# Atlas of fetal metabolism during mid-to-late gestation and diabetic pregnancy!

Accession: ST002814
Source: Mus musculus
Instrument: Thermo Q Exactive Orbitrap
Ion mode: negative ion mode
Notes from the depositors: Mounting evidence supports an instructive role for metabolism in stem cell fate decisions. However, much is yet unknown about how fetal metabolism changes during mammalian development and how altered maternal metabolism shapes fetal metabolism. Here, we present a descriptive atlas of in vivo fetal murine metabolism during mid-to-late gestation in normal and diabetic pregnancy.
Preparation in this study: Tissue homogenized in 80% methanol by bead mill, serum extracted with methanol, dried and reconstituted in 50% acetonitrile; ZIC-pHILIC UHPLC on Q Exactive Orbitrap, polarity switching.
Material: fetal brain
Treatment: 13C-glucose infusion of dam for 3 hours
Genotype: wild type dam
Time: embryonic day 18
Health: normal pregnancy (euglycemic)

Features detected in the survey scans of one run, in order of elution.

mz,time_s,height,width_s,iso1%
780.7572,1093,3.2e4,14,-
686.2714,1093,3.1e4,21,121
682.7624,1093,2.9e4,14,-
633.2897,1093,2.8e4,17,102
772.2391,1093,2.5e4,14,-
91.6369,1093,2.5e4,14,-
664.7757,1093,2.3e4,21,-
588.7893,1093,2.2e4,24,-
508.8323,1093,1.8e4,21,-
771.7374,1097,1.6e5,24,19
791.7336,1097,1.3e5,24,-
789.3980,1097,9.4e4,14,-
348.3849,1097,9.2e4,28,51
877.7012,1097,8.1e4,21,-
122.9517,1097,8.0e4,17,-
732.0869,1097,7.8e4,21,-
683.4345,1097,6.9e4,21,-
760.7458,1097,6.9e4,21,-
100.9566,1097,6.3e4,21,-
613.2933,1097,6.0e4,21,98
983.6646,1097,5.6e4,17,-
897.6978,1097,5.5e4,21,-
356.9012,1097,5.4e4,31,-
643.7915,1097,5.1e4,14,-
538.8165,1097,4.7e4,21,-
719.2569,1097,4.4e4,21,84
950.6817,1097,3.8e4,21,-
789.7326,1097,3.6e4,17,-
855.7184,1097,3.3e4,21,-
182.8959,1097,2.9e4,41,-
770.7398,1097,2.8e4,14,-
655.2839,1097,2.5e4,24,-
293.9177,1097,2.3e4,34,-
750.7453,1097,2.2e4,14,-
578.8093,1097,2.0e4,24,-
841.7101,1097,2.0e4,21,-
144.1091,1097,1.9e4,354,-
894.6932,1097,1.8e4,24,-
199.0957,1097,1.8e4,45,-
449.8572,1097,1.5e4,24,-
